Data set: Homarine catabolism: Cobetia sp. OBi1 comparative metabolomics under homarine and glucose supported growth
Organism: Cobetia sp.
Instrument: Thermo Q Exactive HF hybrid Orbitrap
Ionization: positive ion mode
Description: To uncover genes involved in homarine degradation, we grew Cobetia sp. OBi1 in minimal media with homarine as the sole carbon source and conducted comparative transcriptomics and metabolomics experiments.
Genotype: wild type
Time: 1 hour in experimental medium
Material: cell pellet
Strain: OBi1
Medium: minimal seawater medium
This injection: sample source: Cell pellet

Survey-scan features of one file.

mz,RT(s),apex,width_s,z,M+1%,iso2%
655.141,740,1.3e4,8,-,-,-
650.186,740,8.3e3,6,-,-,-
432.238,740,7.8e3,14,-,-,-
116.144,741,8.7e3,15,-,-,-
128.107,742,9.0e3,21,-,-,-
649.108,742,7.7e3,10,-,-,-
376.142,743,7.5e4,14,-,-,-
726.347,743,2.1e4,11,-,-,-
645.199,743,1.6e4,14,-,-,-
379.150,743,1.3e4,14,-,-,-
179.035,743,1.3e4,56,-,-,-
502.217,743,8.9e3,8,-,-,-
401.061,743,7.7e3,7,-,-,-
240.142,743,7.6e3,10,-,-,-
461.128,744,3.9e4,13,-,-,-
731.302,744,3.9e4,11,-,-,-
399.128,744,3.7e4,16,-,-,-
371.187,744,2.4e4,12,-,-,-
483.110,744,1.2e4,15,-,-,-
588.234,744,1.2e4,13,-,-,-
667.180,744,1.1e4,10,-,-,-
417.126,744,1.0e4,14,-,-,-
221.077,744,8.9e3,11,-,-,-
730.298,744,8.8e3,9,-,-,-
393.120,745,3.8e4,13,-,-,-
418.160,745,2.2e4,14,-,-,-
401.214,745,8.6e3,6,-,-,-
375.224,746,2.5e4,13,-,-,-
161.129,747,1.7e4,37,-,-,-
328.106,748,7.1e4,14,1,15,-
237.091,748,2.7e4,16,-,-,-
188.948,748,8.9e3,17,-,-,-
360.150,749,5.0e4,33,-,-,-
350.088,749,3.5e4,13,-,-,-
205.082,749,3.4e4,13,-,-,-
261.025,749,2.7e4,13,-,-,-
310.096,749,2.4e4,13,-,-,-
227.064,749,1.7e4,13,-,-,-
381.080,749,1.5e4,29,-,-,-
343.124,749,1.4e4,23,-,-,-
223.075,749,1.3e4,10,-,-,-
259.073,749,9.2e3,11,-,-,-
178.058,749,9.2e3,27,-,-,-
123.081,749,8.0e3,43,-,-,-
392.048,750,3.1e4,9,-,-,-
317.020,750,1.9e4,12,-,-,-
144.102,750,1.1e4,63,-,-,-
339.002,750,1.1e4,9,-,-,-
286.249,750,9.4e3,49,-,-,-
469.938,750,9.3e3,27,-,-,-
275.278,750,9.2e3,52,-,-,-
103.956,752,3.2e4,126,-,-,-
396.916,752,8.1e3,25,-,-,-
62.982,753,6.5e4,85,-,-,-
196.082,753,3.8e4,13,-,-,-
433.022,753,3.2e4,17,-,-,-
120.972,753,2.0e4,64,-,-,-
428.037,754,5.7e4,18,-,-,-
168.946,754,1.3e4,49,-,-,-
391.961,754,9.5e3,17,-,-,-
202.180,754,9.4e3,229,-,-,-
552.871,754,8.1e3,5,-,-,-
294.952,755,1.3e4,29,-,-,-
214.006,755,1.1e4,18,-,-,-
214.984,755,9.2e3,24,-,-,-
140.959,756,2.0e4,62,-,-,-
450.019,756,1.4e4,15,-,-,-
300.977,756,1.2e4,48,-,-,-
234.918,756,1.1e4,23,-,-,-
248.053,756,9.7e3,17,-,-,-
240.919,756,8.9e3,23,-,-,-
200.968,756,8.1e3,20,-,-,-
455.004,756,7.6e3,10,-,-,-
278.903,757,2.3e4,20,-,-,-
253.008,757,2.2e4,16,-,-,-
218.936,757,2.0e4,51,-,-,-
335.978,757,1.8e4,18,-,-,-
278.995,757,1.5e4,20,-,-,-
330.986,757,1.4e4,15,-,-,-
163.033,757,1.3e4,89,-,-,-
474.894,757,1.1e4,59,-,-,-
274.990,757,1.1e4,17,-,-,-
178.009,757,8.3e3,18,-,-,-
144.928,758,4.7e4,64,-,-,-
122.006,758,3.6e4,65,-,-,-
346.041,758,3.2e4,11,-,-,-
97.029,758,3.2e4,17,-,-,-
313.996,758,3.0e4,67,-,-,-
400.888,758,2.1e4,17,-,-,-
106.972,758,1.7e4,85,-,-,-
107.967,758,1.1e4,32,-,-,-
299.943,758,9.6e3,23,-,-,-
368.023,758,8.9e3,6,-,-,-
208.935,758,8.4e3,23,-,-,-
424.018,758,8.3e3,8,-,-,-
324.059,759,8.0e4,13,-,-,-
272.970,759,3.6e4,102,-,-,-
78.956,759,2.8e4,85,-,-,-
186.944,759,1.4e4,60,-,-,-
213.016,759,8.0e3,8,-,-,-
142.052,759,7.6e3,37,-,-,-
161.092,760,3.7e4,5,-,-,-
112.051,760,3.5e4,19,-,-,-
141.074,760,2.9e4,6,-,-,-
291.069,760,2.2e4,6,-,-,-
144.080,760,2.1e4,4,-,-,-
80.948,760,2.0e4,4,-,-,-
85.040,760,7.7e3,10,-,-,-
166.065,761,6.4e4,139,-,-,-
318.112,761,1.0e4,28,-,-,-
492.324,761,9.1e3,64,-,-,-
169.058,761,9.1e3,21,-,-,-
230.140,761,8.4e3,17,-,-,-
156.102,761,8.4e3,29,-,-,-
178.993,762,5.2e4,12,-,-,-
262.140,762,1.7e4,14,-,-,-
191.066,762,1.3e4,14,-,-,-
98.060,763,2.1e4,26,-,-,-
248.088,763,1.2e4,12,-,-,-
140.126,763,8.1e3,54,-,-,-
227.991,764,9.1e3,5,-,-,-
82.014,764,7.6e3,39,-,-,-
184.028,765,5.7e4,10,-,-,-
224.032,765,3.0e4,18,-,-,-
206.009,765,1.6e4,12,-,-,-
200.975,765,1.2e4,13,-,-,-
81.034,765,9.2e3,12,-,-,-
360.996,766,5.5e4,14,-,-,-
207.006,766,2.4e4,12,-,-,-
304.162,766,1.6e4,12,-,-,-
382.978,766,1.5e4,15,-,-,-
304.017,766,1.3e4,14,-,-,-
306.095,766,8.3e3,10,-,-,-
284.983,766,8.3e3,11,-,-,-
243.027,767,8.7e4,12,-,-,-
278.064,767,8.6e4,13,1,11,-
200.032,767,5.3e4,15,-,-,-
305.001,767,5.0e4,14,-,-,-
282.035,767,4.2e4,16,-,-,-
242.043,767,3.8e4,18,-,-,-
261.037,767,3.3e4,16,-,-,-
222.014,767,1.5e4,17,-,-,-
321.004,767,1.4e4,13,-,-,-
360.012,767,1.4e4,17,-,-,-
298.993,767,1.3e4,13,-,-,-
204.135,767,1.3e4,11,-,-,-
206.021,767,1.1e4,18,-,-,-
339.015,767,9.4e3,9,-,-,-
338.030,767,8.9e3,12,-,-,-
225.016,767,8.8e3,11,-,-,-
126.055,768,3.8e4,19,-,-,-
257.088,768,1.9e4,10,-,-,-
348.140,768,1.2e4,17,-,-,-
276.156,768,1.1e4,15,-,-,-
171.005,768,8.6e3,10,-,-,-
106.053,769,2.1e4,18,-,-,-
232.141,769,1.2e4,19,-,-,-
141.114,769,8.1e3,54,-,-,-
435.147,772,1.1e4,12,-,-,-
413.164,773,8.4e4,13,1,19,-
528.081,773,4.5e4,17,1,19,-
487.115,773,1.5e4,14,-,-,-
310.113,774,3.3e4,11,-,-,-
562.094,774,1.0e4,11,-,-,-
522.074,775,2.5e4,13,-,-,-
550.065,775,1.9e4,17,-,-,-
355.074,775,1.0e4,14,-,-,-
133.064,775,9.6e3,54,-,-,-
259.006,775,8.7e3,13,-,-,-
111.081,775,8.2e3,41,-,-,-
273.254,775,8.1e3,20,-,-,-
165.067,776,4.5e4,136,-,-,-
680.110,776,4.4e4,11,1,24,-
702.093,776,2.4e4,8,-,-,-
332.095,776,2.2e4,9,-,-,-
276.108,776,1.7e4,12,-,-,-
290.146,776,1.6e4,11,-,-,-
528.107,776,1.3e4,19,-,-,-
226.180,776,1.0e4,64,-,-,-
351.014,776,1.0e4,16,-,-,-
270.148,776,8.6e3,19,-,-,-
313.030,777,8.4e4,19,1,11,-
273.037,777,8.2e4,18,-,-,-
237.016,777,6.2e4,13,1,10,-
308.074,777,3.8e4,14,-,-,-
270.106,777,3.3e4,13,-,-,-
391.007,777,2.4e4,16,-,-,-
697.137,777,2.1e4,11,-,-,-
140.995,777,1.7e4,16,-,-,-
255.027,777,1.1e4,17,-,-,-
412.990,777,9.6e3,17,-,-,-
335.012,778,2.1e4,22,-,-,-
139.039,778,9.1e3,13,-,-,-
143.049,782,1.0e4,102,-,-,-
313.101,783,6.7e4,11,1,13,-
335.083,783,1.7e4,8,-,-,-
303.048,783,9.9e3,17,-,-,-
645.199,788,9.3e3,13,-,-,-
589.045,789,8.2e4,12,1,22,-
405.010,789,8.0e4,11,1,11,-
